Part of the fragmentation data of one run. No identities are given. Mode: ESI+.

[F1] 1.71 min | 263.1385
strong (>30%): 263.1358
medium (5-30%): 86.0965 120.0800 121.0645 165.0547 175.0837 211.1068 217.1002 240.1274 244.1232

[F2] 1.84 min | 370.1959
strong (>30%): 114.0660 324.1895 368.1750 368.2107 370.1932
medium (5-30%): 120.0792 136.0740 236.1307 353.1546 368.1277

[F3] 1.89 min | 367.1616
strong (>30%): 281.1512 365.1668 367.1597
medium (5-30%): 121.0643 147.0898 173.0956 182.0819 200.0739 350.1302 365.2076

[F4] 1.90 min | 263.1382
strong (>30%): 120.0783 157.0748 175.0892 208.0820 263.1396
medium (5-30%): 116.0681 130.0656 159.0629 245.0952 255.1145

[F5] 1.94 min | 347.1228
strong (>30%): 311.0996 329.1114 347.1254
medium (5-30%): 206.1186 211.0883 219.0855 331.1291 345.1038 345.1757 345.2108

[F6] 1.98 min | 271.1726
strong (>30%): 191.0688
medium (5-30%): 107.0478 112.1127 150.0662 155.1156 165.0899 189.1302 192.0738 229.2006 271.1721

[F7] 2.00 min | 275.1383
strong (>30%): 275.1378
medium (5-30%): 190.0684 211.1317 273.1810
weak (<5%): 116.0703 130.0667 133.0810 179.0806 255.1684 257.1741

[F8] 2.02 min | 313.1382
strong (>30%): 208.0930 236.0904 253.1189 260.0876 278.1025 311.1591 311.2082 313.1341
medium (5-30%): 210.1133 296.1152

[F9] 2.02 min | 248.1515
strong (>30%): 225.0884 248.1519
medium (5-30%): 84.0794 119.0477 129.1364 155.1169 226.0948 227.1465 229.2009 240.1374

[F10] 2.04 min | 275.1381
strong (>30%): 275.1378
medium (5-30%): 86.0968 209.1083 211.1353 230.0750 255.1688 256.1738 257.0704 273.1388 273.1822

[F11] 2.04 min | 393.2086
strong (>30%): 393.2082
medium (5-30%): 216.0877 300.1098
weak (<5%): 234.1204 240.0878 279.1312 301.1120 391.1326 391.1627 391.2047

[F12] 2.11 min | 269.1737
strong (>30%): 146.0603 269.1754
medium (5-30%): 147.1119 175.1055 207.1301 225.1226 233.1617 248.1533 251.1595 266.0284

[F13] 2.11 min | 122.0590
strong (>30%): 122.0589
medium (5-30%): 94.0646
weak (<5%): 95.0710

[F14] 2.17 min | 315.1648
strong (>30%): 114.0656
medium (5-30%): 86.0978 140.0689 149.0446 158.1204 173.0904 269.1880 296.1935 313.1293 313.1606

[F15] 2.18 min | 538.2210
strong (>30%): 458.2643 538.2226
medium (5-30%): 206.1176 222.1121 277.1879 294.2173 310.2117 441.2380 459.2648 536.2386

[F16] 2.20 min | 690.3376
strong (>30%): 213.1223 690.3367
medium (5-30%): 214.1224 248.0940 301.1205 329.1148 347.1259 394.1732 424.1908 672.3187

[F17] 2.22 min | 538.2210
strong (>30%): 191.0686 458.2625 536.2487 538.2228
medium (5-30%): 277.1903 294.2151 302.0650 459.2645 518.2574 535.2676

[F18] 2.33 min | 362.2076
strong (>30%): 84.0815 120.0788 188.0681 229.1198 247.1408 263.1407 360.1909 360.2433
medium (5-30%): 233.1584 355.2048

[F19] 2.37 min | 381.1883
strong (>30%): 110.0679 120.0796 152.0576 166.0871 182.1172 257.1111 361.1603 379.1644 379.1954 379.2201

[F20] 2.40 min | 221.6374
strong (>30%): 107.0487 206.1169
medium (5-30%): 108.0541 150.0607 207.1196
weak (<5%): 81.0866 121.0658 166.0976 184.0954 197.1343

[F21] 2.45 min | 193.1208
strong (>30%): 193.1218
medium (5-30%): 93.0710 105.0670 120.0486 132.0885 133.0981 165.1244 175.1086 176.1137 182.0916

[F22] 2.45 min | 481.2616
strong (>30%): 481.2607
medium (5-30%): 169.0962 183.1496 211.1426 282.1781 478.2642 479.2123 479.2513
weak (<5%): 86.0982 478.1867

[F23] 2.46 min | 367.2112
strong (>30%): 86.0952 156.0703 331.1912 349.2024 365.1319 365.2094
medium (5-30%): 137.0443 313.1833 332.1919 350.1658

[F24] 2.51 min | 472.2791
strong (>30%): 255.1036 470.1809 470.2596 472.2759
medium (5-30%): 86.0960 206.1158 236.1276 297.1083 307.2024 470.2976

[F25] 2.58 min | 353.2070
strong (>30%): 164.0692 210.1115 353.2049
medium (5-30%): 83.0838 126.0914 136.0735 165.0536 182.0768 211.1122 351.1782

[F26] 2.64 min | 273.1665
strong (>30%): 273.1662
medium (5-30%): 84.0810 107.0479 121.0642 126.0358 271.1245
weak (<5%): 168.0667 184.0699 256.1521 266.7165

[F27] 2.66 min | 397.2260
strong (>30%): 86.0965 129.0682 158.0607 188.1104 195.1144 201.1239 333.2081 379.1816 395.1823 395.2234

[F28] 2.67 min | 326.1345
strong (>30%): 124.0727 146.0591 287.1430 303.1393 324.1751
medium (5-30%): 126.0932 147.0721 178.0885 321.1484 324.1368

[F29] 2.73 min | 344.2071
strong (>30%): 182.0744 239.1139 309.2099 327.0978 342.1572 342.2254 344.2044
medium (5-30%): 85.0285 136.0594 324.1371

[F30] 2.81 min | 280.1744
strong (>30%): 113.0581
medium (5-30%): 107.0465 175.1127 176.0767 251.1516 261.1162 263.1520 264.1502 265.1542 278.2112

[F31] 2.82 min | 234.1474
strong (>30%): 162.0556 201.1108 215.1240 216.1384 234.1497
medium (5-30%): 151.1101 169.1202 179.1013 186.0905 217.1366

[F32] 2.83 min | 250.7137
strong (>30%): 112.0735 131.0867 149.1275 159.1124 178.1350 199.8051 229.0831 242.2144 249.1066 249.1460

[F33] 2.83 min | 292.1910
strong (>30%): 292.1912
medium (5-30%): 98.0971 146.0617 156.0774 170.0535 207.1194 228.1096 273.1350 275.0554 290.1357

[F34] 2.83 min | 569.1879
strong (>30%): 247.0609 419.1164 431.1422 467.1228 515.1613 533.1661 551.1719 567.2460 567.2823 569.1896

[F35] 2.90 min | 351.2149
strong (>30%): 351.2159
medium (5-30%): 175.1146 177.0590 271.1697 279.1707 315.1961 316.1930 333.1997 349.1931 349.2448

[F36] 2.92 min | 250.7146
strong (>30%): 233.1528 242.2092
medium (5-30%): 81.0678 107.0829 145.0966 159.1138 187.1464 196.1647 199.1354 233.1943

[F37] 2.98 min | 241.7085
strong (>30%): 133.0983 194.0935 202.1388 225.0922 233.1902 240.1201
medium (5-30%): 120.0854 139.1137 182.0768 230.0808

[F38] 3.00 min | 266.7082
strong (>30%): 145.1011 147.1162 156.0758 170.1438 233.1914 242.2085 250.2077 251.2216 259.7198 266.7118

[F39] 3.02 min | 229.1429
strong (>30%): 229.1438
medium (5-30%): 84.0810 138.0577 148.1182 157.0990 175.1095 196.0322 204.9698 217.1177 220.1718

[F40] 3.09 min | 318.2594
strong (>30%): 171.1497 291.2436 300.2490 300.7505
medium (5-30%): 173.1332 291.7464 296.1467 301.2503 309.2529 309.7544

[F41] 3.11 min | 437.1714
strong (>30%): 378.0963 420.1454 437.1712
medium (5-30%): 306.0472 316.0633 318.0528 349.0703 379.0978 421.1447
weak (<5%): 435.2016

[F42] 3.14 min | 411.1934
strong (>30%): 177.0536 411.1901
medium (5-30%): 119.0477 145.0263 147.0436 178.0576 235.1418 265.1539 309.1317 409.2284

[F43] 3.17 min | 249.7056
strong (>30%): 121.1012 135.1074 147.1180 159.1177 176.1136 203.1509 210.0887 230.1519 242.2108 248.1393

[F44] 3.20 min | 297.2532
strong (>30%): 270.2380
medium (5-30%): 129.1381 131.0508 159.1170 215.1776 253.1142 270.7395 279.2386 279.7470 295.7003

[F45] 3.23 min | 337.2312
strong (>30%): 270.2368 288.2466
medium (5-30%): 112.1125 129.1377 203.2237 233.1951 270.7385 271.2395 279.2424 288.7475

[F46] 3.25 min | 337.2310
strong (>30%): 270.2358 288.2475
medium (5-30%): 112.1116 129.1370 203.2231 233.1960 270.7370 271.2382 279.2423 288.7491

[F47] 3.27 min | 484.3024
strong (>30%): 484.2999
medium (5-30%): 123.0451 156.0767 438.2925 466.2926 467.2851 482.2809
weak (<5%): 110.0693 420.2821 481.3207

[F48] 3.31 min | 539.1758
strong (>30%): 485.1527 503.1505 521.1799 536.2480 536.4430 537.3826 537.4492
medium (5-30%): 335.0974 449.1390 537.3306

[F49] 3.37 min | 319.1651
strong (>30%): 148.0750 166.0838 194.0817 301.1590 319.1665
medium (5-30%): 134.0592 176.0732 253.1966 273.1537 299.2003

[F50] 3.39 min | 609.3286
strong (>30%): 359.1594 466.2339 467.2362 516.4141 534.4243 591.3181 609.3290
medium (5-30%): 344.1743 468.2447 592.3204

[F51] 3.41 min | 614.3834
strong (>30%): 516.4152 534.4260 535.4305 614.3809
medium (5-30%): 499.3910 517.4203
weak (<5%): 498.4031 518.4196 536.4341 611.3353

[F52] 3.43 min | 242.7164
strong (>30%): 95.0844 107.0837 112.0759 123.1146 129.1344 135.1151 145.1003 147.1205 153.1338 211.1108

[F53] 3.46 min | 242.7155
strong (>30%): 93.0702 105.0714 117.0701 135.1106 139.1163 153.0881 160.1472 161.1326 234.2025 241.2077

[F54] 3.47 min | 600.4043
strong (>30%): 600.4026
medium (5-30%): 396.3224 414.3354 485.4080 486.4099 502.4366 503.4272 520.4445
weak (<5%): 397.3260 597.3177

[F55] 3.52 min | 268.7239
strong (>30%): 242.2094
medium (5-30%): 107.0840 161.1297 178.1418 233.1947 251.2150 268.7214
weak (<5%): 83.0845 147.1144 186.1531

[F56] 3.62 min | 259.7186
strong (>30%): 242.2088 243.2162
medium (5-30%): 95.0850 153.1321 159.1204 160.0643 161.1335 222.1840 233.1885 242.1369

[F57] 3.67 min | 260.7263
strong (>30%): 161.1307 243.2181
medium (5-30%): 83.0827 84.0800 106.0960 126.0213 135.1146 202.1622 236.1961 251.1880

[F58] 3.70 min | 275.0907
strong (>30%): 121.0626 123.0445 149.0580 229.0891 275.0878
medium (5-30%): 163.0406 165.0687 257.1091 257.7242 272.2039

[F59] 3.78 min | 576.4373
strong (>30%): 576.4369
medium (5-30%): 446.3281
weak (<5%): 145.0451 185.1358 447.3329 477.3736 542.2445 574.2441 574.3327 574.4319

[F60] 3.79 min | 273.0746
strong (>30%): 273.0765
medium (5-30%): 123.0408 147.1174 153.0182 165.0532 179.0352 198.0137 249.1234 255.0694 262.1538

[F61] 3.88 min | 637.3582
strong (>30%): 343.1676 344.1711 466.2345 468.2489 591.3192 592.3162 637.3605
medium (5-30%): 301.1527 467.2382 469.2514

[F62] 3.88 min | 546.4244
strong (>30%): 544.4109 546.4259
medium (5-30%): 410.3328 427.3654 448.3388 512.2684 543.3419 544.3508
weak (<5%): 119.0859 428.3679

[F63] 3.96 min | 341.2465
strong (>30%): 341.2484
medium (5-30%): 119.0831 121.1001 133.0982 145.1011 161.1292 171.1144 199.1467 211.1521 281.2224

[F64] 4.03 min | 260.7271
strong (>30%): 243.2185
medium (5-30%): 112.0737 133.0982 135.1165 149.1269 161.1331 180.1577 234.1993 236.1999 243.1824

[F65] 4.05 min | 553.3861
strong (>30%): 553.3842
medium (5-30%): 133.1011 187.1490 213.1657 513.3127 517.3679 550.4138 551.2689 551.3440 551.4045

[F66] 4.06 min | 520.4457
strong (>30%): 432.3477 469.3416 520.4467
medium (5-30%): 159.1168 337.2561 451.3259 467.3651 488.2994 518.3231 518.4370

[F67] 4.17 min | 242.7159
strong (>30%): 84.0781 96.0876 109.1030 119.0852 149.1301 161.1353 171.1195 211.1692 215.1830 234.2011

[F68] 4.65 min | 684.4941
strong (>30%): 684.4926
medium (5-30%): 177.0543 206.1172 277.1883 466.2371 512.2744 591.3254 648.4805 666.4897 682.4825

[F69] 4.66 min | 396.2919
strong (>30%): 359.2696 377.2776 378.2845 396.2912
medium (5-30%): 145.0995 163.0744 185.1007 185.1295 273.1856 381.3199

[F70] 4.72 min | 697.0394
strong (>30%): 447.3662 456.3707 492.3926 492.8933
medium (5-30%): 233.1959 447.8657 456.8729 457.3748 465.3799 493.3956

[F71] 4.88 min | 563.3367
strong (>30%): 438.3205 563.3348
medium (5-30%): 126.0200 469.3321 561.1190 561.2922 561.3439
weak (<5%): 147.1177 215.1420 437.3400

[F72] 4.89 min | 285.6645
strong (>30%): 215.1187 224.1242 233.1277 272.1548
medium (5-30%): 95.0882 183.0864 196.0924 242.1321 263.1493 274.1573

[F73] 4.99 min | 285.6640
strong (>30%): 113.0589 224.1256
medium (5-30%): 206.1132 215.1195 233.1296 242.1348 245.1381 254.1388 263.1483 272.1553

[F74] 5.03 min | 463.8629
strong (>30%): 418.8368 427.8428 428.3429
medium (5-30%): 159.1146 412.3200 419.3387 428.8453 436.8479 437.3502 445.8532

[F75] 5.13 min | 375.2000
strong (>30%): 113.0587 355.2623
medium (5-30%): 337.2489 356.2680 373.2697
weak (<5%): 145.1024 159.1135 161.1311 162.1340 173.1321

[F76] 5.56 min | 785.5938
strong (>30%): 357.2788
medium (5-30%): 135.1165 161.1304 358.2809 375.2890
weak (<5%): 175.1453 275.1964 339.2678 355.2612 373.2729

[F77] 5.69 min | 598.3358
strong (>30%): 162.0540 208.0596
medium (5-30%): 146.0577 190.0497 355.2624 457.2542 462.2685 498.2937 575.2911 596.2847

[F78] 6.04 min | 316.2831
strong (>30%): 316.2858
medium (5-30%): 81.0693 95.0857 149.0591 250.1416 274.1446 279.2372 280.2660 298.2872 299.2715

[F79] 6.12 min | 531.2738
strong (>30%): 119.0849
medium (5-30%): 120.0882 133.0644 263.1269 531.2719
weak (<5%): 111.0441 118.0863 135.0798 397.1989 411.1813

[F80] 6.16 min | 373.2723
strong (>30%): 355.2622 371.2989 373.2746
medium (5-30%): 85.0278 145.1013 213.1658 245.1501 247.1673 337.2434 356.2661

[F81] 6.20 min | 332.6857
strong (>30%): 227.1526 240.1473 249.1501 262.1384 271.1419 280.1511 289.1520
medium (5-30%): 218.1573 258.1558 261.1303

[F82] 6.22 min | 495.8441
strong (>30%): 410.8404 411.3382 419.8427 420.3479 428.8491 429.3547
medium (5-30%): 411.8434 420.8524 427.8482 428.3409

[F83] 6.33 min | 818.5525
strong (>30%): 285.2426 426.2596
medium (5-30%): 254.2477 286.2431 408.2495 427.2639 428.2709
weak (<5%): 216.0563 280.2626 381.2551

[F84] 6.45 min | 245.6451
strong (>30%): 175.0899 225.1332 233.1245 234.1378
medium (5-30%): 85.1036 122.9924 133.1022 189.0952 214.0997 227.8714

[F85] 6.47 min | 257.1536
strong (>30%): 225.1293 233.1270 234.1360 237.1437 246.1496
medium (5-30%): 81.0692 150.0631 178.0923 204.1041 255.1537

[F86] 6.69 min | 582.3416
strong (>30%): 146.0597 192.0650 355.2601
medium (5-30%): 145.0598 147.0681 174.0540 193.0674 356.2652 533.3203 561.3055

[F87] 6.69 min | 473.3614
strong (>30%): 119.0862 187.1465 189.1665 191.1791 201.1618 203.1781 299.2560 437.3391 455.3477 473.3644

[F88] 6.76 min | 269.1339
strong (>30%): 161.0697 188.9219 199.0232 206.9400 213.9580 217.0463 218.0900 229.9861 246.0960 250.0874

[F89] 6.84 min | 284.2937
strong (>30%): 284.2950
medium (5-30%): 109.0687 157.0717 159.1143 165.0663 184.0734 243.2314 254.2827 266.2794 272.1676

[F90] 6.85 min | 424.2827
strong (>30%): 422.3256 424.2858
medium (5-30%): 85.0289 95.0842 107.0845 144.1026 252.2682 253.2697 351.2459 406.2833

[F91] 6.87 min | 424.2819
strong (>30%): 252.2682 422.3256 424.2858
medium (5-30%): 81.0675 85.0291 239.1788 270.2843 367.3062 407.3338
weak (<5%): 177.1620

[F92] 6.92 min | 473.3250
strong (>30%): 175.1470 177.1627 193.1574 299.2567 409.3094 410.3106 427.3205 473.3275
medium (5-30%): 300.2608 457.3293

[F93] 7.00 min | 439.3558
strong (>30%): 439.3591
medium (5-30%): 85.0294 119.0823 121.1017 133.0988 135.1162 147.1162 173.1350 175.1470 189.1642

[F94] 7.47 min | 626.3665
strong (>30%): 286.0677 534.3185 626.3682
medium (5-30%): 207.0042 243.0252 268.0558 292.3002 293.3019 310.3069 390.2754

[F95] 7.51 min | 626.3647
strong (>30%): 286.0670 626.3703
medium (5-30%): 243.0247 288.0688 292.2979 534.3124 535.3173 623.0341 623.4786 624.4396

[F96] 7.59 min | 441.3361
strong (>30%): 177.1627 423.3229 441.3369
medium (5-30%): 121.1004 173.1320 189.1618 191.1788 201.1625 233.1521 247.1689

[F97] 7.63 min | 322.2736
strong (>30%): 93.0670 123.1156 171.1131 173.1335 261.2227 293.6892 301.1929 304.1834 304.2555 305.2392

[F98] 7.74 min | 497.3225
strong (>30%): 497.3238
medium (5-30%): 184.0711 399.3320 455.3470 495.3055
weak (<5%): 165.0901 451.2741 456.3628 494.3430 494.4066

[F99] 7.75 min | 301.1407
strong (>30%): 301.1416
medium (5-30%): 113.0594 219.2023 240.1134 255.1605 256.2542 265.2224 282.1328 282.2509 299.2768

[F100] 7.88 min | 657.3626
strong (>30%): 207.0050 317.0621
medium (5-30%): 98.9832 155.0127 171.0073 173.0203 243.0251 281.0422 318.0674 565.3130

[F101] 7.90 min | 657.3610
strong (>30%): 317.0620
medium (5-30%): 98.9831 155.0092 171.0043 173.0199 207.0051 243.0252 281.0404 318.0676 565.3115

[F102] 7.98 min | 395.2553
strong (>30%): 155.0095 183.0396
medium (5-30%): 97.1011 98.9835 184.0503 269.2465 395.2533
weak (<5%): 127.0150 135.0796 263.1272

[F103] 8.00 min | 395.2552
strong (>30%): 155.0083 183.0398
medium (5-30%): 98.9857 111.1150 127.0145 139.1500 183.0065 269.2452 395.2543
weak (<5%): 125.1336

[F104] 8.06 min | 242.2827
strong (>30%): 242.2845
medium (5-30%): 99.0209 99.1163 149.0112 159.0927 171.1404 204.1415 209.7745 219.2642 223.1289

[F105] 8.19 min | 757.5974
strong (>30%): 283.2621 439.3197
medium (5-30%): 149.1314 177.1623 245.1502 265.2509 266.2540 284.2644 440.3230 457.3309

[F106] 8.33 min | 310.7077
strong (>30%): 292.2618 299.1987
medium (5-30%): 97.9907 231.1524 240.1646 264.2664 293.2682 299.6973 308.2067 309.1302

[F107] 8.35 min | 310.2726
strong (>30%): 292.2645 293.2680 310.2747
medium (5-30%): 109.1029 110.0606 214.0787 265.2702 267.1340 299.1971 299.7149

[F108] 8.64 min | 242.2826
strong (>30%): 242.2808
medium (5-30%): 79.0449 85.1067 105.0451 149.0069 161.1357 218.1166 219.1029 221.1180 230.1487

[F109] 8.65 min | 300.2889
strong (>30%): 300.2904
medium (5-30%): 85.0642 85.0997 90.0540 124.0512 272.2975 280.1659 282.2817 283.2601 291.1804

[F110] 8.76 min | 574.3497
strong (>30%): 276.0641
medium (5-30%): 133.0610 226.0834 244.0936 277.0653 334.0791 334.1153 442.3045 571.4219 572.3120

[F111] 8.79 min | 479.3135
strong (>30%): 479.3134
medium (5-30%): 283.1759 340.2443
weak (<5%): 133.0838 163.1447 308.3301 327.1898 463.3392 476.3428 477.3553

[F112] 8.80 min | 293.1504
strong (>30%): 143.0467 263.1041
medium (5-30%): 144.0494 161.0551 177.1611 185.1383 268.1847 271.1549 271.3336 293.1519

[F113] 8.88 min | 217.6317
strong (>30%): 131.0017 149.0115 167.0184 197.1182 206.1253
medium (5-30%): 81.0713 93.0706 109.0998 121.1042 147.1185

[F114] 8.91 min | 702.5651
strong (>30%): 348.2869 377.2654
medium (5-30%): 349.2896 378.2682
weak (<5%): 135.1174 326.2995 347.2583 350.2937 363.2498 364.2810

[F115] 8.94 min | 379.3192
strong (>30%): 123.0431 361.3080 377.2657 379.3209
medium (5-30%): 137.0589 333.2411 334.2414 362.3120
weak (<5%): 124.0478 163.0717

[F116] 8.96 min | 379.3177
strong (>30%): 123.0431 361.3082 377.2627 379.3192
medium (5-30%): 333.2394 362.3082
weak (<5%): 137.0598 151.0763 305.2429 334.2434

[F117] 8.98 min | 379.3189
strong (>30%): 123.0429 333.2402 361.3099 377.2650 379.3211
medium (5-30%): 149.0586 251.0421 334.2437 361.2787 362.3094

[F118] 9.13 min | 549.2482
strong (>30%): 549.2474
medium (5-30%): 131.0701 184.0726 219.1729 270.2773 419.2206 433.2018 461.2036 521.2598 523.2735

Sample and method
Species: Mus musculus
Mass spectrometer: maXis
Material: feces
Treatment: saline, Streptococcus
Title: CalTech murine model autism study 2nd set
